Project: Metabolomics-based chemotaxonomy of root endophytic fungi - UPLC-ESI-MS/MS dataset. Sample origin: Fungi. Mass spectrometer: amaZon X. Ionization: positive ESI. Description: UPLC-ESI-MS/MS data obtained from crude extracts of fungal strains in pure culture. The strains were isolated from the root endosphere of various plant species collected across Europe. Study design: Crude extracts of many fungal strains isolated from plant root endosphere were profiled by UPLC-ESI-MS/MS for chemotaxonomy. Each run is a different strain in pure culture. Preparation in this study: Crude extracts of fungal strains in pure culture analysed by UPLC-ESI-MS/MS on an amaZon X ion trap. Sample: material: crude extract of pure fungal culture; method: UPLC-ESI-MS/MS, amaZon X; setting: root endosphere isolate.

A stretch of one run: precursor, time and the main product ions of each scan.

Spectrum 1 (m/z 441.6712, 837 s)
mass/charge|Abund
423.3377|100
424.3090|45
409.2182|26
405.3278|21
299.1925|20
233.2066|20
198.0269|20
422.4277|20
235.1474|20
173.1151|17
301.2819|17
199.0250|14
175.0739|11
177.0938|11
201.1869|10
189.1054|10
425.2842|10
149.0858|10
397.1931|10
217.0496|10
358.2759|10
315.1100|9

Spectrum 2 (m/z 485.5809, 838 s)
mass/charge|Abund
315.1834|100
466.3407|68
439.2664|67
441.3390|64
454.4352|42
255.1316|33
468.3321|32
467.1245|31
443.3047|26
464.7122|22
157.0038|22
467.4797|20
295.2344|19
308.1462|18
438.9158|18
427.3159|17
440.2979|17
357.1993|17
231.0530|17
466.9082|16
230.1237|16
197.0685|16

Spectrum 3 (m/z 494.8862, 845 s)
mass/charge|Abund
270.2686|100
271.3140|20
353.2228|16
298.3441|10
242.3024|6

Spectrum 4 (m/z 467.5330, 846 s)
mass/charge|Abund
337.1303|100
448.5309|100
299.1709|95
283.1137|89
176.9594|86
375.9811|85
426.3738|83
198.9412|82
278.0846|79
423.2473|75
327.2672|69
409.1986|69
433.2203|67
391.1810|65
449.2754|64
421.3692|64
355.0424|62
385.0843|59
420.8177|57
226.8915|55
427.2015|53
424.3041|51

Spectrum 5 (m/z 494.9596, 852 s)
mass/charge|Abund
270.2955|100
353.2088|73
334.1719|61
393.3413|42
242.2153|25
477.2314|23
377.2184|21
255.0906|19
476.3263|16
395.2756|15
271.2569|14
243.2848|13
478.1972|12
437.2244|11
475.3527|10
283.1352|10
394.3015|10
477.4337|10
354.2526|9
379.1303|9
435.3258|9
335.2846|8

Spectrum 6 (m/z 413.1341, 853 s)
mass/charge|Abund
301.0506|100
393.3098|54
189.0161|37
199.1162|32
394.2748|25
173.0876|21
325.1514|16
367.1509|15
267.0724|15
269.1631|14
396.2536|13
226.1780|13
302.2874|12
395.4016|12
299.1433|12
302.1229|12
285.1285|11
290.0843|11
165.9906|11
309.2013|11
250.0843|10
371.3031|10

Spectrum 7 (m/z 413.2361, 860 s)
mass/charge|Abund
393.2938|100
394.2487|27
301.0828|21
395.2880|12
267.1190|11
269.1880|9
365.2190|9
285.1522|8
287.1452|7
175.1019|6
286.0732|6
396.2450|6
323.2269|6
353.2331|5
268.1571|5
229.1625|5
163.1569|5
239.1162|5
375.2695|5
213.1539|5
173.0819|5
397.3797|4

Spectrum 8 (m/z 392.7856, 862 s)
mass/charge|Abund
149.0000|100
268.1267|100
279.0724|46
166.9884|44
269.1594|32
375.3149|27
278.8097|24
309.2048|23
267.0753|22
365.2585|19
295.2325|19
227.0779|17
260.0697|14
260.8532|13
195.0497|13
237.1069|12
335.2555|11
249.1162|11
281.2933|10
363.2083|10
323.1169|10
173.1075|10

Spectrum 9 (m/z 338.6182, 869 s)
mass/charge|Abund
321.2837|100
303.2767|92
149.1632|30
233.1946|19
151.1636|19
135.0532|19
322.2906|18
296.3253|16
142.0435|14
195.0342|14
280.8352|13
210.9866|13
254.1757|11
304.3075|11
120.9259|10
198.0923|10
110.9904|10
255.1499|9
212.9651|8
216.8968|8
123.0565|7
107.1220|7

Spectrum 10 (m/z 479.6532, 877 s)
mass/charge|Abund
197.0772|100
353.1290|84
323.0932|13
298.0757|11
197.9829|11
215.0803|8
451.2655|8
134.1145|7
460.2817|7
354.1232|7
356.1159|5
452.1696|5
370.1784|5
187.1153|5
461.2570|5
421.3196|4

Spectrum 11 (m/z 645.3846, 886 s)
mass/charge|Abund
643.2787|100
645.3882|11
626.3739|6
333.1494|6
584.4099|5
627.3074|5
601.5436|4
437.3286|4

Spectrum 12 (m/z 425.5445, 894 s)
mass/charge|Abund
407.3574|100
408.2727|52
366.2734|32
380.1154|31
239.0388|28
409.4080|27
285.1658|26
244.2405|25
231.0603|24
367.3970|22
177.0533|21
205.1402|21
281.2619|20
312.2093|19
363.2145|17
187.1151|16
311.2406|16
179.0532|16
145.1467|15
325.3031|15
380.3527|15
409.1190|13
